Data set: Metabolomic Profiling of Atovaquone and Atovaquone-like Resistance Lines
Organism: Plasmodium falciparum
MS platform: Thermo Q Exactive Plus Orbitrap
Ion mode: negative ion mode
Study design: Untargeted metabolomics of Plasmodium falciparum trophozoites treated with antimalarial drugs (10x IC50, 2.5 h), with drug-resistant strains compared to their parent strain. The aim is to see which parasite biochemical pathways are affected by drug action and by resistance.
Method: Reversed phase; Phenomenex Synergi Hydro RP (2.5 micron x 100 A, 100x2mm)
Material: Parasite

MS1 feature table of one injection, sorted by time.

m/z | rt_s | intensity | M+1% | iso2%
302.161 | 920 | 2.8e5 | 16 | -
238.072 | 920 | 1.2e5 | - | -
213.113 | 921 | 1.0e5 | - | -
334.224 | 921 | 7.5e4 | - | -
286.130 | 921 | 6.1e4 | - | -
318.192 | 921 | 1.0e5 | - | -
210.090 | 921 | 9.6e4 | - | -
337.227 | 921 | 4.9e4 | - | -
157.051 | 922 | 2.3e5 | - | -
391.310 | 922 | 8.7e4 | - | -
199.061 | 922 | 8.1e4 | - | -
202.145 | 922 | 5.9e4 | - | -
181.014 | 922 | 5.6e4 | - | -
197.082 | 923 | 8.9e4 | - | -
164.035 | 923 | 5.7e4 | - | -
258.098 | 923 | 4.7e4 | - | -
411.396 | 924 | 1.4e5 | 26 | -
236.093 | 924 | 5.5e4 | - | -
400.234 | 924 | 5.1e4 | - | -
253.069 | 924 | 4.9e4 | - | -
255.073 | 924 | 4.8e4 | - | -
158.119 | 925 | 3.0e5 | 10 | -
227.202 | 925 | 2.8e5 | - | -
289.166 | 925 | 1.7e5 | 16 | -
296.223 | 925 | 1.6e5 | 18 | -
200.093 | 925 | 1.6e5 | - | -
222.150 | 925 | 1.5e5 | - | -
125.097 | 925 | 1.0e5 | - | -
256.236 | 925 | 9.5e4 | - | -
238.108 | 925 | 7.6e4 | - | -
209.004 | 925 | 5.7e4 | - | -
283.104 | 925 | 5.1e4 | - | -
242.221 | 925 | 4.9e4 | - | -
185.101 | 925 | 4.8e4 | - | -
214.109 | 926 | 1.9e5 | - | -
228.124 | 926 | 1.6e5 | - | -
415.354 | 926 | 1.6e5 | 20 | -
258.171 | 926 | 1.1e5 | - | -
297.218 | 926 | 8.0e4 | - | -
270.088 | 926 | 5.1e4 | - | -
128.072 | 926 | 6.0e4 | - | -
116.972 | 926 | 5.3e4 | - | -
248.142 | 927 | 6.2e4 | - | -
266.212 | 928 | 1.2e5 | - | -
221.049 | 928 | 5.1e4 | - | -
276.182 | 928 | 1.4e5 | - | -
140.108 | 929 | 6.3e4 | - | -
241.217 | 930 | 3.1e5 | - | -
212.093 | 930 | 1.9e5 | - | -
233.103 | 930 | 1.3e5 | - | -
203.129 | 930 | 1.1e5 | - | -
272.187 | 930 | 7.8e4 | - | -
243.143 | 930 | 7.7e4 | - | -
275.150 | 930 | 6.6e4 | - | -
330.265 | 930 | 6.5e4 | - | -
368.242 | 930 | 5.2e4 | - | -
392.264 | 931 | 2.1e5 | - | -
191.073 | 931 | 1.7e5 | - | -
288.218 | 931 | 1.4e5 | - | -
348.256 | 931 | 9.4e4 | - | -
391.267 | 931 | 8.8e4 | - | -
260.874 | 931 | 7.9e4 | - | -
272.155 | 931 | 7.4e4 | - | -
264.952 | 931 | 7.2e4 | - | -
185.129 | 931 | 7.1e4 | - | -
337.286 | 931 | 6.4e4 | - | -
326.158 | 931 | 6.3e4 | - | -
284.150 | 931 | 6.1e4 | - | -
517.422 | 931 | 5.0e4 | - | -
252.091 | 931 | 4.8e4 | - | -
322.215 | 931 | 4.8e4 | - | -
446.349 | 931 | 4.6e4 | - | -
298.239 | 931 | 1.2e5 | - | -
515.406 | 931 | 1.0e5 | 32 | -
301.250 | 935 | 1.4e5 | 19 | -
254.067 | 936 | 1.0e5 | - | -
271.203 | 936 | 5.9e4 | 16 | -
313.213 | 936 | 5.8e4 | 18 | -
318.246 | 938 | 6.2e4 | 18 | -
505.988 | 938 | 4.9e4 | - | -
373.141 | 938 | 4.7e4 | 23 | -
315.229 | 941 | 4.8e4 | - | -
260.187 | 942 | 1.7e5 | - | -
401.339 | 942 | 1.3e5 | - | -
397.307 | 942 | 1.3e5 | 25 | -
285.182 | 942 | 6.6e4 | - | -
362.292 | 943 | 6.1e4 | - | -
483.344 | 943 | 5.0e4 | 31 | -
345.240 | 944 | 5.4e4 | 17 | -
254.140 | 945 | 1.1e5 | 14 | -
270.171 | 945 | 6.5e4 | 15 | -
301.177 | 945 | 5.0e4 | - | -
383.292 | 947 | 1.1e5 | 25 | -
270.208 | 948 | 3.0e5 | 18 | -
291.148 | 948 | 7.9e4 | 14 | -
315.193 | 948 | 6.0e4 | - | -
356.208 | 948 | 5.0e4 | 21 | -
385.308 | 949 | 2.8e5 | 23 | -
375.279 | 949 | 2.6e5 | 22 | 31
300.218 | 949 | 1.4e5 | 17 | -
339.302 | 949 | 1.1e5 | 20 | -
429.334 | 949 | 5.0e4 | 22 | -
443.349 | 951 | 6.0e4 | - | -
254.213 | 952 | 9.8e4 | 16 | -
371.292 | 952 | 6.1e4 | - | -
268.228 | 952 | 5.9e4 | 15 | -
301.213 | 953 | 6.8e4 | 16 | -
296.187 | 953 | 1.2e5 | 15 | -
415.318 | 955 | 1.4e5 | 26 | -
391.274 | 955 | 1.2e5 | 22 | 30
355.297 | 955 | 7.2e4 | 25 | -
401.302 | 955 | 6.5e4 | 23 | -
268.116 | 958 | 4.8e4 | - | -
372.239 | 960 | 8.0e4 | 23 | -
485.396 | 960 | 5.0e4 | 29 | -
339.265 | 960 | 4.8e4 | - | -
515.407 | 960 | 1.6e5 | 30 | -
415.282 | 960 | 1.6e5 | 21 | -
346.224 | 960 | 1.2e5 | 17 | -
402.286 | 960 | 1.0e5 | 22 | -
445.365 | 960 | 6.9e4 | - | -
420.297 | 962 | 9.6e4 | 24 | -
321.228 | 962 | 4.9e4 | - | -
259.136 | 963 | 1.7e5 | 12 | -
432.260 | 963 | 5.9e4 | 25 | -
323.109 | 964 | 2.7e5 | 14 | -
499.412 | 964 | 2.3e5 | - | -
327.198 | 964 | 2.3e5 | 17 | -
317.092 | 964 | 1.9e5 | 15 | -
423.198 | 964 | 1.5e5 | 19 | -
523.286 | 964 | 1.0e5 | 29 | -
399.095 | 964 | 7.3e4 | - | -
417.181 | 964 | 6.0e4 | - | -
458.313 | 964 | 5.4e4 | 26 | -
326.202 | 964 | 5.3e4 | - | -
258.139 | 964 | 4.8e4 | - | -
269.137 | 965 | 6.6e4 | 17 | -
405.112 | 965 | 5.8e4 | - | -
318.229 | 965 | 5.0e4 | - | -
390.286 | 965 | 1.3e5 | 26 | -
402.250 | 965 | 9.3e4 | - | -
333.192 | 965 | 4.6e4 | - | -
446.349 | 966 | 2.6e5 | 26 | -
369.177 | 966 | 1.9e5 | 7 | 6
264.131 | 966 | 9.0e4 | - | -
386.255 | 966 | 8.2e4 | - | -
418.281 | 966 | 5.6e4 | - | -
265.127 | 967 | 1.9e5 | 9 | -
384.239 | 967 | 5.0e4 | - | -
404.265 | 967 | 8.7e4 | 22 | -
500.415 | 967 | 7.2e4 | - | -
416.266 | 967 | 4.8e4 | 25 | -
266.212 | 968 | 5.2e4 | - | -
403.281 | 968 | 5.2e4 | 27 | -
250.108 | 968 | 4.9e4 | - | -
455.349 | 971 | 2.8e5 | 31 | 5
282.148 | 971 | 7.5e4 | - | -
513.427 | 971 | 6.5e4 | 27 | -
427.390 | 971 | 5.7e4 | - | -
256.155 | 971 | 2.7e5 | 15 | -
387.287 | 972 | 1.9e5 | 22 | 27
331.216 | 972 | 1.5e5 | 19 | 37
274.202 | 972 | 1.4e5 | 16 | -
341.245 | 972 | 1.3e5 | 20 | -
413.339 | 972 | 8.9e4 | 27 | -
501.428 | 972 | 7.2e4 | 30 | -
400.271 | 972 | 7.1e4 | - | -
295.239 | 972 | 5.3e4 | 19 | -
263.153 | 973 | 7.5e4 | - | -
401.339 | 974 | 2.0e5 | 25 | -
300.182 | 974 | 7.6e4 | 16 | -
387.323 | 974 | 5.3e4 | 24 | -
461.360 | 974 | 4.8e4 | 26 | -
419.277 | 975 | 1.1e5 | 23 | -
403.318 | 975 | 9.1e4 | 23 | -
377.294 | 975 | 5.5e4 | - | -
268.156 | 976 | 8.4e4 | 14 | -
417.334 | 976 | 7.1e4 | 26 | -
268.192 | 978 | 8.4e4 | 18 | -
375.279 | 980 | 1.3e5 | 22 | 41
295.143 | 980 | 6.9e4 | - | -
259.166 | 981 | 3.0e5 | 12 | -
328.250 | 981 | 6.6e4 | - | -
261.134 | 981 | 4.9e4 | - | -
376.271 | 983 | 9.8e4 | - | -
252.137 | 983 | 7.7e4 | - | -
359.125 | 984 | 1.8e5 | 20 | -
255.085 | 984 | 1.0e5 | 14 | -
331.260 | 984 | 7.5e4 | - | -
321.232 | 985 | 1.2e5 | 19 | 36
282.132 | 987 | 4.9e4 | - | -
413.266 | 989 | 6.4e4 | 27 | -
326.197 | 989 | 2.9e5 | 16 | -
302.197 | 989 | 2.8e5 | 18 | -
570.449 | 989 | 1.0e5 | 31 | -
253.156 | 989 | 7.0e4 | - | -
472.303 | 989 | 6.5e4 | 27 | -
278.153 | 989 | 6.1e4 | - | -
385.235 | 989 | 5.1e4 | - | -
311.234 | 989 | 4.7e4 | - | -
318.154 | 990 | 3.0e5 | 12 | -
287.198 | 990 | 2.3e5 | 17 | -
372.239 | 990 | 1.5e5 | 22 | -
317.157 | 990 | 1.3e5 | - | -
376.135 | 990 | 1.3e5 | 17 | -
447.248 | 990 | 1.2e5 | 25 | -
455.313 | 990 | 1.1e5 | 23 | -
422.204 | 990 | 1.0e5 | 13 | -
429.297 | 990 | 1.0e5 | 24 | -
498.391 | 990 | 8.7e4 | 28 | -
270.088 | 990 | 8.1e4 | - | -
370.119 | 990 | 7.4e4 | 17 | -
308.117 | 990 | 7.4e4 | - | -
425.302 | 990 | 6.9e4 | 27 | -
440.313 | 990 | 6.8e4 | 28 | -
479.313 | 990 | 5.4e4 | 24 | -
455.277 | 990 | 5.3e4 | 27 | -
425.266 | 990 | 2.1e5 | 26 | -
280.117 | 990 | 8.5e4 | - | -
271.155 | 990 | 7.0e4 | - | -
394.221 | 990 | 5.8e4 | 21 | -
371.255 | 991 | 1.2e5 | 21 | -
457.292 | 991 | 1.0e5 | 29 | -
441.297 | 992 | 1.7e5 | 25 | -
513.391 | 992 | 8.1e4 | 31 | -
423.287 | 992 | 5.1e4 | 27 | -
280.132 | 993 | 5.4e4 | - | -
258.135 | 995 | 2.1e5 | - | -
260.187 | 995 | 1.0e5 | 16 | -
381.009 | 995 | 7.0e4 | - | -
277.132 | 998 | 5.8e4 | - | -
268.119 | 999 | 7.6e4 | 14 | -
392.263 | 1000 | 7.8e4 | - | -
542.417 | 1002 | 1.1e5 | 29 | -
300.306 | 1002 | 5.3e4 | - | -
543.438 | 1002 | 4.9e4 | - | -
402.342 | 1002 | 4.9e4 | - | -
368.242 | 1002 | 1.3e5 | 19 | -
460.365 | 1002 | 1.2e5 | 28 | -
510.328 | 1002 | 1.1e5 | - | -
383.261 | 1002 | 9.4e4 | - | -
362.272 | 1002 | 8.4e4 | 13 | 51
545.417 | 1002 | 7.5e4 | 29 | -
527.406 | 1002 | 5.8e4 | 30 | -
404.286 | 1002 | 5.0e4 | - | -
445.365 | 1003 | 1.1e5 | 29 | -
541.422 | 1003 | 8.1e4 | 29 | 38
623.498 | 1003 | 6.6e4 | - | -
464.260 | 1003 | 5.9e4 | 23 | -
268.192 | 1004 | 2.1e5 | 17 | -
256.116 | 1004 | 1.4e5 | 13 | -
503.387 | 1004 | 1.3e5 | 27 | -
336.231 | 1004 | 8.4e4 | - | -
396.242 | 1004 | 8.1e4 | 16 | -
569.453 | 1004 | 5.8e4 | 27 | -
328.213 | 1004 | 9.4e4 | 22 | -
276.137 | 1004 | 4.7e4 | - | -
333.240 | 1005 | 5.3e4 | - | -
544.433 | 1006 | 1.1e5 | 31 | -
314.270 | 1006 | 6.9e4 | 18 | -
303.192 | 1007 | 1.2e5 | - | -
403.281 | 1008 | 9.6e4 | - | -
387.287 | 1009 | 1.2e5 | 26 | -
515.406 | 1009 | 1.0e5 | 28 | -
316.213 | 1009 | 2.9e5 | 18 | -
342.229 | 1009 | 1.1e5 | 23 | -
275.169 | 1009 | 8.9e4 | - | -
396.312 | 1009 | 4.9e4 | 29 | -
278.176 | 1010 | 9.8e4 | 18 | -
388.271 | 1012 | 3.0e5 | 23 | -
352.247 | 1012 | 2.3e5 | - | -
268.228 | 1012 | 1.4e5 | - | -
366.232 | 1012 | 7.2e4 | - | -
374.255 | 1012 | 5.0e4 | 23 | -
252.197 | 1012 | 9.1e4 | 15 | -
513.391 | 1013 | 1.2e5 | 29 | -
331.265 | 1013 | 5.4e4 | - | -
353.250 | 1013 | 4.9e4 | - | -
332.261 | 1014 | 2.4e5 | - | -
376.269 | 1014 | 7.5e4 | - | -
366.226 | 1014 | 4.7e4 | - | -
390.248 | 1016 | 5.6e4 | 39 | -
397.307 | 1018 | 1.2e5 | 27 | -
250.181 | 1019 | 9.6e4 | 17 | -
256.119 | 1020 | 1.1e5 | 12 | -
483.417 | 1020 | 7.7e4 | 26 | -
330.265 | 1020 | 7.4e4 | - | -
372.276 | 1020 | 4.8e4 | - | -
263.153 | 1020 | 4.8e4 | - | -
252.124 | 1021 | 8.8e4 | 13 | -
457.329 | 1024 | 6.9e4 | 27 | -
307.216 | 1026 | 5.8e4 | - | -
568.470 | 1028 | 7.6e4 | 33 | -
598.444 | 1028 | 6.8e4 | 36 | -
402.297 | 1029 | 2.0e5 | - | -
443.349 | 1029 | 1.7e5 | 24 | -
271.239 | 1029 | 1.7e5 | 19 | -
305.023 | 1029 | 1.7e5 | 10 | -
331.260 | 1029 | 1.2e5 | - | -
640.564 | 1029 | 9.9e4 | 44 | -
693.591 | 1029 | 5.6e4 | 45 | -
387.026 | 1029 | 5.1e4 | - | -
315.229 | 1029 | 5.0e4 | - | -
427.354 | 1029 | 1.9e5 | 27 | -
360.259 | 1029 | 7.0e4 | - | -
301.213 | 1031 | 1.4e5 | 18 | -
328.249 | 1031 | 9.3e4 | - | -
485.396 | 1031 | 7.5e4 | 27 | -
370.296 | 1031 | 4.8e4 | - | -
258.171 | 1031 | 1.9e5 | - | -
429.333 | 1031 | 1.0e5 | 24 | -
319.143 | 1031 | 6.0e4 | - | -
554.490 | 1031 | 5.2e4 | 36 | -
274.130 | 1031 | 4.6e4 | - | -
523.411 | 1032 | 1.3e5 | 31 | -
288.145 | 1032 | 1.2e5 | - | -
280.192 | 1032 | 8.2e4 | - | -
277.169 | 1032 | 8.1e4 | - | -
296.184 | 1032 | 6.4e4 | - | -
265.106 | 1032 | 1.3e5 | 11 | -
275.186 | 1032 | 8.6e4 | - | -
296.223 | 1032 | 6.4e4 | - | -
412.270 | 1032 | 5.3e4 | - | -
255.171 | 1034 | 1.3e5 | 13 | -
373.307 | 1034 | 1.3e5 | 22 | -
393.276 | 1034 | 7.8e4 | 24 | -
337.250 | 1034 | 9.8e4 | 21 | -
270.135 | 1035 | 1.9e5 | 14 | -
311.198 | 1035 | 6.5e4 | - | -
280.155 | 1035 | 5.2e4 | - | -
369.276 | 1036 | 2.0e5 | 22 | -
368.292 | 1036 | 1.4e5 | 23 | -
343.260 | 1036 | 1.4e5 | 19 | -
251.051 | 1036 | 8.8e4 | - | -
321.182 | 1036 | 7.3e4 | - | -
269.187 | 1036 | 7.0e4 | - | -
277.156 | 1036 | 6.5e4 | - | -
293.140 | 1036 | 4.9e4 | - | -
438.334 | 1036 | 4.8e4 | - | -
319.216 | 1036 | 4.6e4 | - | -
419.339 | 1036 | 2.1e5 | 27 | -
435.284 | 1036 | 8.8e4 | - | -
406.308 | 1037 | 1.4e5 | 21 | -
563.454 | 1037 | 1.2e5 | 35 | -
580.433 | 1037 | 7.1e4 | 32 | -
394.221 | 1037 | 6.6e4 | - | -
568.433 | 1037 | 5.9e4 | 43 | -
425.302 | 1037 | 5.4e4 | - | -
441.297 | 1037 | 2.2e5 | 26 | -
447.248 | 1037 | 1.3e5 | 24 | -
371.255 | 1037 | 1.3e5 | 18 | -
268.119 | 1037 | 8.8e4 | - | -
566.417 | 1037 | 5.3e4 | 32 | -
415.299 | 1037 | 5.0e4 | 38 | -
427.318 | 1038 | 3.1e5 | 25 | -
302.197 | 1038 | 2.7e5 | 18 | -
422.204 | 1038 | 1.9e5 | 12 | -
250.158 | 1038 | 1.8e5 | 14 | 32
318.154 | 1038 | 1.8e5 | 11 | -
512.407 | 1038 | 1.5e5 | 24 | -
425.266 | 1038 | 1.4e5 | 22 | -
455.313 | 1038 | 1.3e5 | 22 | -
260.187 | 1038 | 1.3e5 | 15 | -
438.297 | 1038 | 1.2e5 | 24 | -
278.153 | 1038 | 1.1e5 | - | -
376.135 | 1038 | 1.0e5 | - | -
317.157 | 1038 | 8.4e4 | - | -
310.127 | 1038 | 7.6e4 | - | -
457.292 | 1038 | 6.1e4 | - | -
409.271 | 1038 | 5.3e4 | - | -
455.276 | 1039 | 1.3e5 | - | -
289.213 | 1039 | 1.2e5 | 15 | -
374.291 | 1040 | 7.0e4 | - | -
511.339 | 1040 | 6.6e4 | - | -
509.323 | 1040 | 5.9e4 | - | -
379.297 | 1040 | 1.4e5 | 19 | -
485.432 | 1040 | 1.1e5 | 28 | -
302.233 | 1040 | 1.1e5 | - | -
411.323 | 1040 | 9.7e4 | 27 | -
480.417 | 1040 | 7.7e4 | - | -
387.323 | 1040 | 6.6e4 | - | -
335.247 | 1041 | 2.0e5 | 19 | 31
356.208 | 1041 | 1.4e5 | 22 | -
307.239 | 1041 | 9.6e4 | 20 | -
292.155 | 1041 | 7.4e4 | - | -
353.049 | 1041 | 6.9e4 | - | -
352.247 | 1042 | 2.1e5 | 20 | -
366.232 | 1042 | 6.7e4 | - | -
332.164 | 1042 | 6.6e4 | - | -
570.522 | 1042 | 5.3e4 | 39 | -
332.262 | 1043 | 2.3e5 | 20 | 9
480.318 | 1043 | 6.3e4 | - | -
376.269 | 1043 | 6.2e4 | - | -
338.270 | 1043 | 1.9e5 | 22 | -
266.213 | 1043 | 1.3e5 | 16 | -
428.313 | 1043 | 1.2e5 | 23 | -
284.259 | 1043 | 7.9e4 | - | -
281.223 | 1043 | 7.6e4 | - | -
331.265 | 1043 | 6.9e4 | - | -
331.216 | 1043 | 5.7e4 | - | -
